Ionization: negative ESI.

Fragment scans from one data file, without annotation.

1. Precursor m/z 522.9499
59.0122 100
61.9856 33
165.0407 67
223.0389 67
224.0290 33
258.9243 33
276.9286 33
276.9473 33
328.9858 33
340.9358 33
358.9174 33

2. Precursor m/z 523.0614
59.0100 67
102.9974 33
183.0723 33
193.0298 67
225.0209 33
227.0649 67
247.0087 33
261.0481 67
263.0490 33
363.0912 67
409.0671 33
443.0237 33
461.0307 33
469.0301 33
487.0294 100
487.0511 67

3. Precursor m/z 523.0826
59.0088 8
91.0183 5
149.0066 15
150.0084 5
150.9981 5
165.0368 81
166.0350 22
167.0381 24
223.0280 100
224.0264 37
225.0250 70
239.0605 29
240.0550 11
241.0516 15
283.0057 11
299.0281 24
300.0261 5
301.0208 16
357.0134 6
431.0337 6

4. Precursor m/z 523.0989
59.0100 35
111.0147 9
135.0284 9
149.0017 9
171.0055 9
200.0497 9
243.0581 100
255.9325 18
278.1486 9
279.0338 80

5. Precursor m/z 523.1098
59.0109 11
92.9220 5
110.0231 5
111.0158 20
198.9294 8
200.0490 8
200.9271 11
202.9268 8
223.0235 5
243.0616 100
251.9387 5
253.9313 8
253.9425 8
257.9242 5
279.0329 88
284.0920 5
306.9350 5

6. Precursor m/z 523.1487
59.0099 100
61.9866 49
125.0309 83
165.0368 40
165.0458 10
165.0639 10
167.0381 10
223.0239 10
223.0343 20
224.0370 10
225.0188 10
229.0586 10
240.0529 10
265.1443 89
271.0666 30
282.9940 10
283.0743 10
299.0282 10
311.1606 40
311.1804 20
311.9828 10
397.1046 20

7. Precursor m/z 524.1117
61.9855 100

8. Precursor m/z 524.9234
68.9918 11
78.9558 47
112.9818 76
132.9899 6
148.9604 100
166.9729 73
180.9070 49
267.0141 6
268.9249 38
339.0260 6

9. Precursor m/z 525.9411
78.9571 75
112.9833 50
287.1155 25
300.8553 25
304.0419 25
318.8673 25
322.0369 75
376.8998 25
405.9855 100
406.0024 25
414.8991 75
446.8976 50
482.9507 50
489.9006 50
507.9191 25
507.9792 50
525.9348 75

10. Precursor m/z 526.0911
61.9854 100

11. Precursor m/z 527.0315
59.0131 50
89.0229 50
218.9962 50
246.0371 50
258.0553 50
270.9787 100
292.9527 100
312.0124 50
346.9795 50
364.9649 50
364.9837 50

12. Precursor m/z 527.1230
132.0289 48
175.0356 100

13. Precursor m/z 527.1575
89.0334 9
132.0385 72
175.0448 100

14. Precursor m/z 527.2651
465.3082 100

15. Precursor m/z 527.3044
465.3082 100

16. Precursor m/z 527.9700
78.9570 35
96.9670 12
136.9603 23
158.9194 23
176.9302 23
183.9939 12
248.9614 12
292.0622 23
294.9224 12
311.1577 12
317.8932 12
321.0378 12
322.0416 12
323.9857 12
328.0541 12
335.8993 12
408.0032 46
429.9911 100
491.9052 23
491.9269 23
509.9507 46
527.9763 46

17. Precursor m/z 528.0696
61.9857 100

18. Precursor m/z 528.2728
61.9856 33
152.9961 33
153.0152 17
172.0326 17
179.0250 17
211.0474 33
224.0267 17
259.2357 17
283.2563 17
303.2306 100
484.1391 17
491.8782 33
492.8557 17
508.2992 17
528.2708 17

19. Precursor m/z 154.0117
75.0072 34
78.9558 100
87.9947 34

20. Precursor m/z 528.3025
465.3017 61
466.3101 100

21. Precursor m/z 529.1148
89.0203 12
161.0403 16
201.0351 22
273.0569 100
345.0773 41

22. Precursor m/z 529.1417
192.0526 100
193.0475 16
214.0295 16
252.0685 64
253.0763 32
254.0683 32
274.0686 16

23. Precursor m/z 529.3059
59.0099 4
61.9877 9
79.9537 4
96.9587 77
126.8998 68
146.9601 4
254.8175 9
265.1393 4
268.8048 4
311.1255 4
311.1626 4
327.9041 9
327.9168 4
371.1633 4
381.1659 4
396.1818 4
397.1822 4
433.3433 9
433.3725 4
466.3138 9
467.2929 9
529.3083 100

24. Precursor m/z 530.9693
78.9545 51
96.9642 51
168.9929 100
198.9157 51
198.9236 25
216.9330 25
270.9253 25
288.9511 76
356.1202 25
360.9712 51
436.8757 25
441.1323 25
476.8648 25

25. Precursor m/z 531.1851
145.0615 100
162.0263 7
204.0279 20
226.0175 7
262.2668 7
263.1059 84
267.0737 13
267.1379 7
282.0602 13
325.1793 7
469.1153 7
471.0956 7

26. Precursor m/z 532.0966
135.0265 8
136.0310 8
144.0410 33
155.0296 25
180.0701 8
188.0315 100
190.0357 8
224.0664 95
255.2234 8
256.0331 25
258.0396 8
265.1534 8
311.1655 8
341.1864 8
477.8401 8
480.2998 8
495.9373 8
495.9592 8
513.9828 16

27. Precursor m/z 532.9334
78.9569 18
148.9635 91
154.9664 18
158.9246 37
166.9725 37
214.9392 18
226.9312 18
226.9482 55
238.9429 18
250.9420 18
258.9436 18
266.9378 100
278.9344 37
288.8889 55
318.8994 18
346.8770 18
346.9057 55
358.9001 37
358.9213 18
376.8883 37
478.8917 18
497.0525 18

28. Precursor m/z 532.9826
141.0042 51
246.9818 100
286.9702 100
328.9949 100

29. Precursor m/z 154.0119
75.0072 34
78.9558 100
87.9947 34

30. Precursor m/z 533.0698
78.9570 28
156.9377 19
159.0044 5
174.9447 9
236.9651 14
240.9535 23
241.0689 14
241.0820 5
254.9655 5
272.9753 5
321.0379 5
381.0155 19
399.0188 5
437.0870 9
479.0427 5
497.0656 100
497.1000 9

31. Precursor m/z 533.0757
78.9570 16
96.9669 5
156.9376 16
174.9501 16
180.9879 5
236.9519 5
236.9865 5
240.9555 26
254.9720 11
255.0885 5
381.0097 5
437.0749 5
479.0453 5
497.0557 100

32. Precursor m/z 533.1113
78.9558 25
96.9643 10
174.9485 10
236.9631 10
247.0219 15
265.3065 10
278.8857 10
291.0037 15
303.1253 10
347.1129 10
365.1071 10
365.1232 10
391.0995 10
409.1097 10
418.8638 15
419.0189 10
453.1150 30
471.1320 33
489.1247 15
497.0503 100
515.1000 20
533.1119 27

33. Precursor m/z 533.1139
59.0110 5
74.0225 9
98.0226 18
104.0308 9
105.9904 9
112.9817 9
143.0475 9
149.0391 9
153.0583 9
155.0278 9
160.0020 9
167.0398 9
177.0311 9
224.0662 100
242.0829 30
256.0375 27
256.0532 9
258.0529 55
258.0777 18
274.0473 23
276.0647 70
452.9594 9

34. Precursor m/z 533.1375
59.0078 50
89.0189 50
101.0192 50
119.0303 100
191.0195 50
224.0748 50
306.0734 50

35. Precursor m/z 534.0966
98.0184 7
143.0390 7
149.0338 10
155.0312 7
160.0019 25
168.0258 7
174.0161 7
175.0114 7
180.0774 10
181.0540 7
224.0682 98
225.0459 93
243.0596 38
256.0329 10
258.0551 100
259.0409 33
259.0544 10
275.0305 34
277.0468 47
290.0229 13
309.0280 10
534.0900 10

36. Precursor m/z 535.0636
59.0131 5
78.9545 26
96.9656 59
158.9265 16
176.9228 5
180.9917 35
195.0014 16
241.0667 10
274.9654 5
304.0563 5
321.0353 5
374.8296 5
403.1406 5
419.0701 10
437.0547 5
437.0957 100
455.0997 5
499.0443 5
517.0564 16
517.0851 5
535.0665 50

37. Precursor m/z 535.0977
144.0445 41
158.0226 41
188.0356 100
190.0301 20
224.0645 20
227.0651 81
259.0415 41
283.0911 20
327.9532 20

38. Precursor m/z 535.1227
61.9822 100
146.9636 100
187.0189 100
459.3359 100
480.8624 100
498.9504 100

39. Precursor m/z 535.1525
103.0003 36
193.0337 100

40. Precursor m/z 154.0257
41.9947 100

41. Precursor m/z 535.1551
135.0249 20
135.0347 20
160.0430 20
204.0239 40
204.0399 20
222.0632 20
267.0645 100
312.0423 20

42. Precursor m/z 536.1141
59.0109 29
61.9843 14
78.9582 29
98.0197 14
102.9986 14
131.0422 14
135.9783 29
145.0544 14
173.0438 29
174.0844 29
179.0545 29
183.0737 29
193.0293 29
227.0664 43
242.0716 76
259.0338 29
259.0474 29
261.0474 57
274.0469 90
276.0619 100
354.0840 43
536.1113 43

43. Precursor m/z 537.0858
59.0099 33
224.0603 33
246.0418 67
253.0251 67
256.0356 67
274.0524 33
278.0197 33
280.0329 100
312.0053 67
537.0849 67

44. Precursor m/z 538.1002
96.9628 100
153.9831 33
168.9838 67
346.0468 33
441.1352 33

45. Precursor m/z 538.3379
59.0121 100
61.9822 25
223.0279 25
326.1892 76
421.8782 25
446.2777 25
502.8095 51

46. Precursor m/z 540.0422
78.9558 41
96.9642 41
96.9725 20
165.9879 41
183.9996 81
198.9157 20
205.9782 61
211.0042 41
216.9103 20
224.9933 20
285.9397 100
312.9422 41
330.9600 81
390.8744 20
417.9966 81
443.8889 41
459.8380 20
485.8159 20

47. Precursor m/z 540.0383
78.9582 40
115.0009 20
132.0256 20
159.0008 20
160.9581 40
160.9670 20
194.9995 20
321.0404 40
321.0655 40
344.0323 20
346.0468 40
381.0264 20
395.9781 20
406.0163 100
424.0276 20
424.0392 20
437.0752 20
455.0848 40
455.0967 40
522.0260 40
522.0580 40
540.0369 40

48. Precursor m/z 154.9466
59.0111 100
76.9664 4
136.9342 4

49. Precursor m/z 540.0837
61.9866 6
99.0029 6
105.9903 6
141.0158 13
142.9936 6
149.0269 6
160.0142 13
171.0343 6
246.0477 19
249.0520 51
253.0199 13
256.0372 27
259.0430 13
261.0566 13
278.0143 13
280.0345 57
281.0285 13
283.0312 19
312.0119 41
315.0078 39
315.0228 13
540.0821 100

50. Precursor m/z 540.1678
59.0121 25
61.9823 25
89.0229 25
161.0456 51
273.0591 51
284.1068 51
345.0823 51
345.0927 25
356.1101 25
356.1366 100
356.1552 25
466.3237 25
466.3449 25
480.3338 25

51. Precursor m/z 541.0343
78.9544 23
159.0093 23
194.9991 12
200.9428 12
254.9380 12
280.9623 12
321.0372 12
321.0548 12
343.0331 23
343.0513 35
347.0360 23
347.0543 12
381.0038 35
381.0393 12
388.9897 12
402.9821 12
407.0197 77
407.0395 12
425.0183 46
505.0003 23
523.0223 100
541.0372 23

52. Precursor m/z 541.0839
61.9843 12
78.9569 100
91.0167 6
96.9668 39
170.9847 12
223.0255 17
223.0338 6
226.9946 49
239.0578 6
241.0686 6
245.0122 12
258.9142 6
301.0178 81
311.1500 6
325.1835 68
325.2114 6
330.9827 6
375.0302 38
375.0411 17
447.2914 23
447.3151 12
527.3152 6

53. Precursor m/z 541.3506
125.0326 100
165.0585 6
257.0715 6
283.0814 18
283.1900 6
283.2184 6
283.2656 76
311.1632 18
311.1780 12
339.1966 12
353.1906 6
397.1186 6

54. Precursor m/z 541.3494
59.0121 6
61.9856 9
125.0310 100
172.9576 6
283.0839 17
283.2586 59
339.1941 6

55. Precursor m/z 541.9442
42.9971 33
158.9212 33
210.9920 33
261.0501 33
278.8831 33
299.9967 33
301.0109 33
405.9711 67
481.9859 67
487.9428 33
503.9520 33
503.9898 33
505.9319 100
523.9191 67
523.9705 33

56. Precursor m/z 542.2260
497.1621 100
497.2215 5

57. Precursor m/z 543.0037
59.0131 33
125.0277 33
241.0755 33
258.9282 67
284.2721 33
285.2073 33
311.1653 33
395.2639 33
395.3978 33
417.2113 67
417.2600 33
488.9259 33
498.1736 100
506.9772 33

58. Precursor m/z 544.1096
61.9867 11
176.0358 61
184.8877 11
201.0309 11
269.9727 11
273.0566 23
288.0577 100
345.0926 11
360.0685 34
363.9766 11

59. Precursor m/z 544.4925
140.9727 50
142.9687 100
193.9704 50
195.9628 50
195.9745 100
222.9966 50
250.9713 50
299.9799 50
301.9709 50
303.9710 50
303.9881 50
305.9654 50
354.9830 50
356.9816 50
358.9804 100
412.0064 50
463.0179 100

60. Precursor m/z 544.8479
42.9961 9
274.8843 4
318.8824 9
318.8975 4
360.9317 4
362.8961 7
376.8972 15
377.8839 4
388.8885 7
406.9106 7
412.8328 7
420.8935 4
420.9050 4
430.9407 22
430.9698 4
446.9007 31
446.9363 4
447.9008 4
464.9038 12
490.9075 100
508.9222 9
526.8331 16

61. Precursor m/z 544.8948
78.9558 11
148.9587 46
158.9178 25
226.9359 74
250.9425 45
278.9303 100
288.8942 27
330.9017 7
358.9008 53

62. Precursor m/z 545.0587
78.9558 6
96.9657 7
192.9888 7
210.9962 100
423.0116 7
490.9041 6

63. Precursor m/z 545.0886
89.0202 26
161.0419 53
201.0348 40
234.0671 40
261.9872 13
270.9694 26
273.0566 93
273.0867 26
274.9470 13
292.9598 53
292.9695 26
342.9924 13
345.0768 100
346.9663 53
364.9782 73
364.9970 26
490.9196 26
